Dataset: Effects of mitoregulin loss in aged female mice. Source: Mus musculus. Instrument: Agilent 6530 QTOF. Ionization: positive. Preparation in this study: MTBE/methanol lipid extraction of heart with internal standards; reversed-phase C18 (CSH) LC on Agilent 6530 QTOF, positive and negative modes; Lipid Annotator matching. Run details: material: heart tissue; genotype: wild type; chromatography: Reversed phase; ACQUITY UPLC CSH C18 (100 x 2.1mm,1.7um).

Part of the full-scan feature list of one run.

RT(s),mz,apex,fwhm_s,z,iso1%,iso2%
796,884.768,1.1e5,7,1,60,19
800,794.721,5.9e4,7,1,50,15
800,996.799,4.4e4,7,1,69,-
801,992.870,2.7e5,6,1,70,24
801,1006.885,1.7e5,6,1,70,24
801,927.743,1.2e5,10,1,63,21
801,953.766,6.5e4,9,1,64,-
801,714.622,3.9e4,6,1,49,15
801,908.767,3.3e4,7,1,71,77
801,943.712,3.0e4,9,1,65,30
801,910.788,2.6e4,10,1,57,25
802,922.786,2.5e6,6,1,66,23
802,948.795,1.5e6,9,1,69,26
802,992.856,2.7e5,8,1,69,24
802,1006.871,1.7e5,8,1,68,23
802,925.788,1.4e5,9,1,17,-
802,1018.871,1.3e5,9,1,69,25
802,1032.885,8.4e4,9,1,73,27
802,953.752,6.5e4,9,-,-,-
802,714.612,3.9e4,8,1,53,15
802,948.809,1.5e6,8,1,67,25
802,1018.885,1.3e5,8,1,71,25
802,1032.900,8.5e4,8,1,72,26
803,998.809,4.1e4,12,1,74,-
804,820.745,4.6e5,7,1,56,15
804,890.818,8.5e4,8,1,60,19
804,904.835,5.1e4,6,1,58,19
804,998.822,4.4e4,11,1,69,-
804,934.791,3.7e4,9,1,68,-
806,916.838,3.0e5,6,1,61,19
806,930.853,1.8e5,6,1,61,18
806,851.715,6.8e4,6,1,55,17
807,846.760,1.9e6,6,1,59,19
808,877.728,1.3e5,9,1,56,17
808,893.699,3.2e4,6,1,58,25
809,956.863,3.8e5,8,1,65,21
809,942.848,6.8e5,8,1,65,22
809,928.825,5.2e4,8,1,60,-
810,872.769,6.2e6,9,1,63,21
810,873.995,2.3e5,4,1,29,-
810,875.138,2.6e4,4,-,-,-
812,898.782,1.1e7,8,1,65,23
812,900.011,4.6e5,6,-,-,-
812,901.163,5.6e4,6,-,-,-
812,955.842,4.7e4,10,-,-,-
814,968.860,8.4e5,10,1,72,25
814,982.874,4.8e5,10,1,69,23
814,903.741,1.7e5,10,1,61,17
814,954.838,7.2e4,9,-,-,-
814,919.710,3.8e4,11,1,66,28
816,896.768,6.6e5,7,1,63,-
817,966.844,5.6e4,8,1,69,-
817,980.858,5.0e4,9,1,66,-
817,922.785,2.4e6,6,1,67,-
818,992.862,2.3e5,6,1,69,-
818,1006.877,1.4e5,6,1,68,-
819,927.775,9.6e4,6,-,-,-
819,928.761,5.6e4,6,-,-,-
820,690.619,5.2e4,6,1,51,13
820,369.352,2.5e4,6,1,31,-
821,948.804,1.5e6,9,1,68,-
821,1018.880,1.2e5,9,1,70,-
822,974.818,8.8e4,12,1,67,-
822,1032.895,8.0e4,9,1,72,-
822,834.755,5.0e4,7,1,57,18
822,944.862,2.5e4,6,-,-,-
822,953.762,1.0e5,5,1,67,-
822,930.815,4.0e4,4,-,-,-
822,931.835,2.4e4,4,1,34,-
823,860.772,1.9e5,6,1,58,16
823,969.731,2.4e4,6,1,67,-
825,102.128,1.7e6,21,1,8,-
825,116.144,4.4e5,20,1,8,-
825,886.789,2.5e5,8,1,60,19
825,130.159,5.0e4,20,1,11,-
826,970.878,3.3e4,6,-,-,-
827,955.776,4.2e4,12,-,-,-
828,994.883,1.7e5,7,1,69,29
828,1008.897,1.1e5,6,1,70,24
828,912.805,1.0e5,8,-,-,-
828,929.761,9.5e4,8,1,63,-
828,1020.897,6.1e4,9,1,68,26
829,924.806,1.8e6,8,1,65,23
829,950.822,7.9e5,10,1,70,25
829,1034.912,4.1e4,9,1,72,26
831,914.891,5.1e4,4,1,30,-
831,829.803,7.8e5,6,1,55,15
831,976.835,7.0e4,11,1,66,28
831,796.741,5.2e4,6,1,51,15
831,828.791,4.1e4,6,-,-,-
832,892.836,8.8e4,6,1,60,19
832,936.806,4.1e4,6,1,66,-
833,822.760,5.5e5,6,1,55,15
833,906.834,6.7e4,5,1,61,18
834,853.732,6.0e4,6,1,57,16
834,932.870,1.9e5,6,1,61,20
835,918.857,3.4e5,6,1,64,20
836,848.779,2.6e6,8,1,60,20
836,895.722,2.6e4,11,1,58,27
836,944.874,6.8e5,10,1,66,22
836,958.889,3.5e5,9,1,65,21
836,879.752,1.1e5,10,1,57,16
836,930.853,5.7e4,10,1,59,-
838,874.795,8.5e6,8,1,63,21
838,876.023,3.3e5,6,1,30,-
838,877.166,4.0e4,6,-,-,-
840,900.810,9.1e6,9,1,65,23
840,903.191,4.4e4,6,-,-,-
841,956.870,6.3e4,9,1,63,-
842,970.889,7.6e5,9,1,69,23
842,984.904,4.2e5,9,1,68,23
843,921.738,3.5e4,11,1,63,28
844,905.769,1.5e5,11,1,60,19
845,926.824,7.6e5,11,1,63,23
846,996.900,6.7e4,9,1,65,-
846,1010.915,4.3e4,11,1,65,-
848,924.808,4.9e5,6,1,64,-
848,994.884,3.8e4,6,1,69,-
848,1008.899,2.8e4,7,1,70,-
849,950.825,1.2e6,6,1,68,-
849,1020.901,8.5e4,6,1,71,35
849,1034.916,6.0e4,6,1,72,34
849,836.775,5.3e4,6,1,58,16
849,976.838,5.3e4,9,1,72,-
849,955.785,8.2e4,6,1,64,-
850,932.846,3.5e4,5,-,-,-
851,862.791,1.6e5,8,1,59,18
853,888.807,3.3e5,7,1,61,19
854,893.760,3.1e4,6,1,61,22
854,914.822,1.8e5,8,1,63,22
856,978.853,5.0e4,13,1,67,31
856,957.793,3.2e4,10,-,-,-
857,931.779,3.8e4,14,-,-,-
858,953.840,2.0e5,13,1,34,-
859,926.823,5.4e5,6,1,65,-
859,908.813,6.9e4,5,1,60,-
859,882.772,5.7e4,3,-,-,-
859,855.746,4.0e4,4,1,57,20
859,894.844,3.8e4,5,1,60,-
860,920.862,3.0e5,6,1,61,20
860,824.773,2.6e5,7,1,55,15
861,850.791,2.3e6,6,1,60,17
861,934.880,1.7e5,6,1,60,19
861,960.900,3.2e5,6,1,67,20
863,876.800,5.9e6,7,1,62,21
863,946.878,6.0e5,7,1,67,22
863,879.032,6.3e4,5,-,-,-
863,932.857,5.3e4,6,1,60,-
863,902.816,5.4e6,6,1,64,22
863,958.873,4.6e4,6,1,69,-
865,973.897,3.9e5,6,-,-,-
865,988.912,7.0e4,6,-,-,-
867,908.793,9.4e4,8,1,32,-
867,369.355,7.7e4,6,-,-,-
868,955.861,6.9e4,9,-,-,-
869,952.842,1.3e5,5,1,65,-
869,978.858,4.9e4,5,1,66,-
870,954.858,1.2e5,8,-,-,-
870,864.809,1.2e5,5,1,59,19
871,890.825,2.8e5,6,1,61,19
871,860.812,3.0e4,5,1,62,20
872,916.840,2.4e5,5,1,63,22
872,980.871,4.4e4,9,1,63,-
872,900.806,2.4e4,30,-,-,-
873,942.854,5.0e4,6,1,65,-
876,911.814,2.4e4,6,-,-,-
876,878.823,1.3e6,5,1,61,20
876,852.805,2.0e5,5,1,58,16
876,948.899,2.0e5,5,1,63,21
876,962.913,1.5e5,5,1,63,21
876,909.794,7.8e4,6,-,-,-
876,883.776,4.5e4,6,1,60,19
876,922.880,3.4e4,4,1,59,-
877,904.839,2.1e6,6,1,64,23
877,930.854,5.6e5,5,1,65,23
877,974.915,2.7e5,5,1,68,23
877,988.931,2.0e5,6,1,66,23
877,1000.930,5.3e4,7,1,68,-
878,1014.945,4.1e4,7,1,68,-
878,956.869,1.8e5,6,1,64,-
879,982.885,6.3e4,6,1,65,-
880,1006.887,2.5e4,6,1,74,-
881,836.812,2.6e4,4,1,58,21
881,918.856,8.6e4,5,1,60,27
881,892.839,4.6e4,4,1,62,26
881,862.828,3.8e4,4,1,57,20
882,944.871,6.2e4,5,1,65,-
883,970.886,4.1e4,6,1,66,-
885,906.855,2.0e5,4,1,61,20
885,977.935,2.5e4,4,1,36,-
886,932.872,2.0e5,4,1,62,22
886,958.887,1.7e5,5,1,66,-
886,990.941,3.9e4,6,1,64,27
886,1028.963,3.4e4,6,1,76,-
886,1016.961,3.3e4,6,1,64,28
886,1002.948,3.3e4,8,1,75,29
886,881.839,2.9e4,4,1,37,-
886,984.902,9.6e4,6,1,65,-
886,1042.979,2.7e4,6,1,70,-
887,303.130,3.5e4,21,1,12,-
888,317.145,4.5e4,21,-,-,-
888,946.884,3.2e4,5,1,62,-
889,972.900,3.5e4,5,1,66,-
892,986.914,7.1e4,5,1,65,-
892,960.898,6.4e4,4,1,65,-
893,1127.064,5.9e4,4,1,87,36
899,317.152,4.1e4,4,-,-,-
904,1278.184,4.9e4,4,1,47,-
904,303.129,3.3e4,154,-,-,-
905,317.145,4.1e4,154,1,13,-
905,1263.200,8.8e5,5,1,102,52
910,1331.257,2.6e5,4,1,107,53
1056,102.128,2.9e6,198,1,8,-
1056,116.144,8.2e5,194,1,8,-
1056,130.159,9.5e4,193,1,9,-
1065,224.126,4.3e4,10,-,-,-
